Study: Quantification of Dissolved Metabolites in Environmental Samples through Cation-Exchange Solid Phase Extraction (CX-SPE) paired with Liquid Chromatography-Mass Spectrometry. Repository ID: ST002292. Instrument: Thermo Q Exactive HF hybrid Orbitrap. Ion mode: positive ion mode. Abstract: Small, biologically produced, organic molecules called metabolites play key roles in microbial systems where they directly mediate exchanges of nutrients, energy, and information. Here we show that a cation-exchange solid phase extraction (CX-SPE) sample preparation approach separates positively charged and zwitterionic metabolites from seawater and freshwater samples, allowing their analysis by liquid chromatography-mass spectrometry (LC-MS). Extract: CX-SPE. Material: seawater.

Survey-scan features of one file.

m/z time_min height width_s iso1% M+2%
405.199 15.55 4.3e4 64 - -
314.017 15.55 1.4e4 15 - -
137.071 15.65 1.4e4 126 - -
86.097 15.71 1.3e4 52 - -
492.324 15.79 1.5e4 43 - -
280.851 15.86 1.5e4 9 - -
86.072 15.86 1.4e4 168 - -
79.042 15.86 1.3e4 65 - -
283.850 15.87 1.4e4 12 - -
105.045 15.89 4.3e4 4 - -
284.848 15.89 1.4e4 15 - -
286.849 15.91 2.9e4 15 - -
169.002 15.97 1.4e4 59 - -
164.971 16.00 2.2e4 47 - -
384.221 16.00 1.4e4 24 - -
167.093 16.00 1.3e4 17 - -
230.916 16.02 4.0e4 85 - -
222.950 16.05 2.0e4 51 - -
210.930 16.05 1.8e4 82 - -
115.964 16.07 2.1e4 57 - -
207.018 16.10 5.4e4 74 - -
178.986 16.10 4.1e4 81 - -
214.984 16.12 3.1e4 75 - -
180.982 16.17 2.0e4 69 - -
229.199 16.17 1.3e4 9 - -
139.988 16.19 5.8e4 66 - -
193.002 16.19 5.2e4 69 - -
194.997 16.19 2.1e4 64 - -
158.986 16.19 1.6e4 89 - -
208.934 16.20 4.2e4 60 - -
165.991 16.20 1.3e4 77 - -
186.952 16.24 2.1e4 60 - -
224.881 16.24 1.9e4 30 - -
112.062 16.27 6.0e4 10 - -
96.056 16.27 6.0e4 17 - -
105.045 16.27 4.2e4 4 - -
120.056 16.27 2.9e4 19 - -
144.081 16.27 2.0e4 13 - -
108.045 16.27 2.0e4 14 - -
120.081 16.27 1.8e4 27 - -
134.097 16.27 1.7e4 10 - -
84.081 16.27 1.5e4 35 - -
106.065 16.27 1.5e4 10 - -
85.051 16.27 1.3e4 31 - -
184.889 16.28 3.9e4 27 - -
156.991 16.28 3.6e4 102 - -
200.968 16.28 2.2e4 58 - -
209.013 16.28 2.2e4 62 - -
162.907 16.28 2.0e4 17 - -
98.097 16.28 1.3e4 29 - -
212.074 16.30 5.6e4 23 - -
164.136 16.30 1.5e4 35 - -
86.097 16.33 1.4e4 22 - -
141.983 16.37 2.3e4 74 - -
144.113 16.37 1.7e4 236 - -
371.197 16.37 1.3e4 79 - -
105.045 16.38 4.2e4 15 - -
232.912 16.38 1.7e4 63 - -
473.975 16.38 1.3e4 15 - -
126.970 16.51 4.3e4 61 - -
180.109 16.53 2.2e4 286 - -
254.980 16.55 2.0e4 49 - -
276.962 16.55 1.6e4 28 - -
232.998 16.55 1.5e4 61 - -
217.107 16.55 1.3e4 15 - -
250.025 16.56 3.1e4 43 - -
167.997 16.56 1.6e4 48 - -
450.341 16.56 1.3e4 55 - -
391.960 16.64 1.6e4 173 - -
212.033 16.71 7.1e4 385 - -
400.887 16.74 7.0e4 302 - -
334.944 16.74 1.3e4 15 - -
542.819 16.76 1.3e4 30 - -
105.045 16.81 4.4e4 14 - -
145.097 16.84 1.3e4 17 - -
216.095 16.86 2.6e4 266 - -
133.097 16.91 4.2e4 45 - -
382.877 16.91 3.3e4 234 - -
396.916 16.91 3.1e4 159 - -
444.852 16.91 1.4e4 44 - -
352.259 16.95 1.4e4 133 - -
344.892 17.00 2.9e4 216 - -
304.899 17.02 2.5e4 262 - -
144.081 17.02 1.8e4 30 - -
313.996 17.02 1.3e4 46 - -
105.045 17.04 4.2e4 10 - -
112.062 17.04 4.1e4 21 - -
70.041 17.04 1.5e4 18 - -
108.045 17.07 1.4e4 53 - -
254.980 17.09 1.7e4 48 - -
212.074 17.12 4.5e4 31 - -
105.045 17.20 4.6e4 15 - -
200.968 17.20 1.4e4 27 - -
155.087 17.23 5.5e4 391 - -
422.869 17.25 4.0e4 171 - -
266.915 17.25 2.7e4 217 - -
336.326 17.27 1.3e4 43 - -
276.962 17.27 1.3e4 31 - -
492.324 17.28 1.4e4 40 - -
275.277 17.28 1.3e4 24 - -
322.910 17.33 4.9e4 232 - -
105.045 17.33 4.0e4 4 - -
421.873 17.33 1.4e4 43 - -
108.081 17.36 1.3e4 68 - -
157.097 17.46 1.3e4 46 - -
244.933 17.51 3.1e4 263 - -
401.887 17.51 1.7e4 139 - -
447.347 17.54 1.4e4 86 - -
105.045 17.58 3.8e4 16 - -
213.094 17.71 1.3e4 46 - -
106.065 17.77 1.6e4 21 - -
105.045 17.81 3.8e4 11 - -
144.081 17.81 1.6e4 29 - -
369.101 17.81 1.5e4 58 - -
140.143 17.81 1.4e4 69 - -
84.081 17.81 1.3e4 20 - -
112.062 17.82 4.1e4 17 - -
268.250 17.82 1.7e4 206 - -
97.051 17.82 1.7e4 29 - -
103.095 17.82 1.6e4 171 - -
120.081 17.82 1.5e4 25 - -
180.102 17.82 1.3e4 44 - -
137.071 17.87 1.4e4 226 - -
273.146 17.87 1.3e4 187 - -
108.045 17.90 1.6e4 28 - -
191.018 17.94 1.3e4 35 - -
105.045 17.95 3.6e4 10 - -
178.035 17.99 1.5e4 26 - -
118.117 18.05 1.5e4 28 - -
105.045 18.10 4.7e4 8 - -
135.102 18.12 1.5e4 145 - -
142.097 18.12 1.3e4 99 - -
274.936 18.13 1.4e4 50 - -
103.956 18.18 1.4e4 47 - -
444.851 18.20 1.4e4 102 - -
294.952 18.23 4.8e4 388 - -
105.045 18.25 3.9e4 11 - -
404.859 18.25 1.8e4 172 - -
450.341 18.26 1.4e4 117 - -
321.914 18.26 1.4e4 142 - -
188.128 18.30 1.3e4 88 - -
105.045 18.38 3.3e4 4 - -
150.103 18.38 1.4e4 220 - -
112.062 18.44 6.9e4 12 - -
96.056 18.44 6.3e4 20 - -
105.045 18.44 3.5e4 5 - -
120.056 18.44 3.4e4 12 - -
97.051 18.44 2.3e4 8 - -
144.081 18.44 2.1e4 16 - -
108.045 18.44 2.1e4 25 - -
106.065 18.44 2.0e4 7 - -
135.067 18.44 1.4e4 96 - -
84.081 18.44 1.4e4 38 - -
70.041 18.48 2.3e4 20 - -
202.180 18.48 2.3e4 208 - -
399.891 18.48 2.1e4 159 - -
134.096 18.48 1.4e4 34 - -
98.097 18.51 1.3e4 28 - -
152.047 18.53 1.7e4 343 - -
136.062 18.53 1.4e4 47 - -
134.071 18.53 1.3e4 48 - -
197.017 18.54 1.3e4 9 - -
366.874 18.61 1.9e4 152 - -
77.039 18.62 2.0e4 336 - -
252.025 18.69 2.8e4 305 - -
288.290 18.69 1.4e4 52 - -
139.075 18.69 1.4e4 159 - -
296.052 18.74 4.3e4 377 - -
256.059 18.74 3.5e4 386 - -
101.079 18.74 1.3e4 200 - -
61.061 18.75 5.1e4 628 - -
212.936 18.77 1.3e4 46 - -
158.986 18.80 1.5e4 38 - -
458.025 18.85 1.9e4 302 - -
449.338 18.87 4.2e4 331 - -
278.903 18.87 3.8e4 381 - -
218.936 18.87 3.1e4 306 - -
141.091 18.87 1.4e4 117 - -
113.046 18.87 1.4e4 18 - -
252.928 18.93 1.3e4 30 - -
180.102 18.97 1.4e4 32 - -
193.134 19.00 1.4e4 15 - -
421.873 19.00 1.3e4 7 - -
144.934 19.01 1.4e4 161 - -
548.865 19.05 1.4e4 12 - -
105.045 19.06 3.7e4 17 - -
164.067 19.11 1.6e4 171 - -
166.975 19.14 4.4e4 386 - -
165.102 19.14 1.3e4 78 - -
506.852 19.16 1.6e4 167 - -
213.094 19.19 1.3e4 64 - -
191.018 19.21 1.3e4 71 - -
340.041 19.23 1.3e4 56 - -
105.045 19.29 3.3e4 35 - -
206.046 19.46 1.5e4 62 - -
194.997 19.54 1.3e4 45 - -
151.087 19.55 1.6e4 125 - -
322.867 19.57 1.5e4 237 - -
313.176 19.57 1.3e4 79 - -
304.175 19.59 1.4e4 133 - -
335.978 19.59 1.3e4 13 - -
130.958 19.62 2.4e4 252 - -
246.243 19.65 1.3e4 37 - -
82.027 19.67 1.4e4 38 - -
438.846 19.73 1.3e4 22 - -
108.081 19.75 1.3e4 36 - -
220.925 19.80 1.5e4 222 - -
397.398 19.80 1.3e4 40 - -
129.957 19.82 3.6e4 260 - -
175.119 19.82 2.3e4 37 - -
217.107 19.85 1.4e4 184 - -
227.212 19.85 1.4e4 24 - -
444.851 19.87 1.5e4 35 - -
450.341 19.87 1.5e4 123 - -
78.956 19.95 4.4e4 390 - -
105.045 19.95 2.8e4 34 - -
506.852 19.96 1.3e4 46 - -
401.887 19.98 1.4e4 25 - -
202.933 20.08 3.5e4 223 - -
184.920 20.08 3.0e4 229 - -
362.023 20.10 3.6e4 230 - -
181.122 20.10 1.3e4 23 - -
82.945 20.16 2.4e4 383 - -
183.102 20.18 1.5e4 64 - -
212.936 20.18 1.3e4 47 - -
108.045 20.19 1.4e4 25 - -
135.067 20.19 1.3e4 70 - -
164.007 20.21 8.4e4 731 - -
121.966 20.21 1.9e4 97 - -
404.859 20.21 1.4e4 75 - -
226.122 20.21 1.3e4 27 - -
398.840 20.23 1.5e4 111 - -
227.200 20.23 1.4e4 29 - -
506.851 20.31 1.5e4 11 - -
206.909 20.34 1.3e4 88 - -
140.959 20.41 3.7e4 387 - -
116.002 20.44 2.3e4 144 - -
105.045 20.45 2.8e4 7 - -
506.852 20.45 1.4e4 7 - -
438.844 20.49 1.3e4 19 - -
151.050 20.54 1.3e4 12 - -
274.936 20.57 1.5e4 197 - -
142.098 20.59 1.3e4 79 - -
227.175 20.63 2.6e4 311 - -
181.033 20.65 8.4e4 248 - -
401.887 20.67 1.4e4 37 - -
402.016 20.72 1.9e4 208 - -
137.082 20.72 1.4e4 67 - -
119.082 20.73 1.4e4 9 - -
356.856 20.78 1.5e4 106 - -
105.045 20.81 2.8e4 24 - -
438.845 20.85 1.4e4 21 - -
123.041 20.86 2.5e4 250 - -
244.906 20.86 2.2e4 134 - -
164.067 20.88 1.6e4 66 - -
120.941 20.90 1.8e4 218 - -
548.865 20.90 1.6e4 114 - -
180.044 20.93 7.5e4 230 - -
268.893 20.95 4.2e4 121 - -
158.986 20.95 1.4e4 61 - -
239.923 20.96 1.5e4 178 - -
452.880 20.96 1.4e4 72 - -
89.060 20.96 1.3e4 76 - -
105.045 20.98 2.9e4 30 - -
354.099 20.98 1.9e4 67 - -
164.971 20.99 2.1e4 61 - -
273.146 21.03 1.5e4 151 - -
230.916 21.08 5.4e4 70 - -
334.865 21.08 1.3e4 27 - -
80.948 21.09 5.6e4 387 - -
103.095 21.09 1.5e4 100 - -
340.882 21.11 8.2e4 190 - -
139.988 21.11 5.0e4 45 - -
161.050 21.11 4.4e4 134 - -
208.934 21.11 3.7e4 44 - -
96.958 21.11 3.3e4 138 - -
97.051 21.11 1.4e4 11 - -
193.002 21.12 3.7e4 60 - -
214.984 21.12 2.2e4 34 - -
102.034 21.12 1.8e4 142 - -
180.982 21.12 1.5e4 87 - -
178.986 21.14 4.0e4 38 - -
186.952 21.14 2.0e4 39 - -
232.912 21.14 1.9e4 41 - -
210.930 21.14 1.8e4 53 - -
194.997 21.14 1.7e4 39 - -
270.909 21.16 1.8e4 54 - -
167.093 21.16 1.4e4 11 - -
119.040 21.17 2.9e4 109 - -
304.860 21.17 1.7e4 131 - -
157.028 21.19 2.5e4 97 - -
141.983 21.19 2.1e4 39 - -
398.841 21.19 1.8e4 60 - -
200.968 21.19 1.7e4 59 - -
209.013 21.19 1.4e4 39 - -
506.852 21.19 1.4e4 41 - -
169.002 21.19 1.4e4 33 - -
270.894 21.19 1.4e4 73 - -
103.956 21.21 1.6e4 146 - -
221.017 21.21 1.5e4 64 - -
212.936 21.21 1.5e4 62 - -
206.046 21.21 1.3e4 91 - -
202.922 21.22 8.5e4 175 - -
290.884 21.22 3.2e4 157 - -
380.900 21.22 2.7e4 133 - -
240.918 21.22 2.6e4 217 - -
142.948 21.22 2.3e4 219 - -
374.903 21.22 2.3e4 64 - -
136.950 21.22 2.3e4 121 - -
146.926 21.22 2.3e4 177 - -
285.228 21.22 1.8e4 26 - -
222.950 21.22 1.7e4 73 - -
207.018 21.24 3.2e4 43 - -
424.864 21.24 2.3e4 108 - -
262.871 21.24 2.2e4 227 - -
238.888 21.24 1.8e4 120 - -
366.874 21.24 1.4e4 18 - -
178.058 21.24 1.4e4 100 - -
297.960 21.24 1.3e4 19 - -
115.964 21.25 2.3e4 58 - -
197.017 21.25 1.6e4 170 - -
486.865 21.27 1.8e4 214 - -
228.105 21.27 1.3e4 19 - -
164.930 21.30 4.0e4 215 - -
126.078 21.30 1.9e4 181 - -
374.857 21.30 1.6e4 80 - -
399.891 21.30 1.3e4 41 - -
392.823 21.30 1.3e4 16 - -
318.900 21.32 5.6e4 211 - -
226.904 21.32 3.9e4 209 - -
300.885 21.32 3.6e4 261 - -
294.873 21.32 2.0e4 135 - -
198.124 21.32 1.3e4 27 - -
380.875 21.33 3.8e4 132 - -
376.849 21.33 3.8e4 27 - -
198.001 21.33 3.0e4 126 - -
526.883 21.33 2.2e4 112 - -
446.846 21.35 2.5e4 91 - -
326.851 21.35 1.8e4 153 - -
464.883 21.38 2.1e4 76 - -
162.929 21.40 4.9e4 171 - -
186.912 21.40 4.5e4 235 - -
402.883 21.40 3.9e4 152 - -
139.123 21.40 3.9e4 101 - -
308.886 21.40 2.4e4 63 - -
296.918 21.42 5.3e4 230 - -
353.936 21.42 1.7e4 91 - -
143.154 21.42 1.3e4 16 - -
382.849 21.43 1.5e4 226 - -
250.892 21.45 5.0e4 243 - -
292.876 21.45 4.6e4 203 - -
120.024 21.45 2.7e4 110 - -
286.859 21.45 2.4e4 156 - -
332.869 21.45 2.3e4 186 - -
370.962 21.45 1.5e4 14 - -
203.956 21.46 2.6e4 133 - -
416.842 21.46 1.5e4 96 - -
343.295 21.46 1.4e4 46 - -
328.843 21.48 1.9e4 140 - -
82.027 21.50 1.3e4 79 - -
165.113 21.53 8.8e4 4 - -
101.108 21.53 8.0e4 5 - -
138.103 21.53 7.6e4 4 - -
157.134 21.53 1.6e4 8 - -
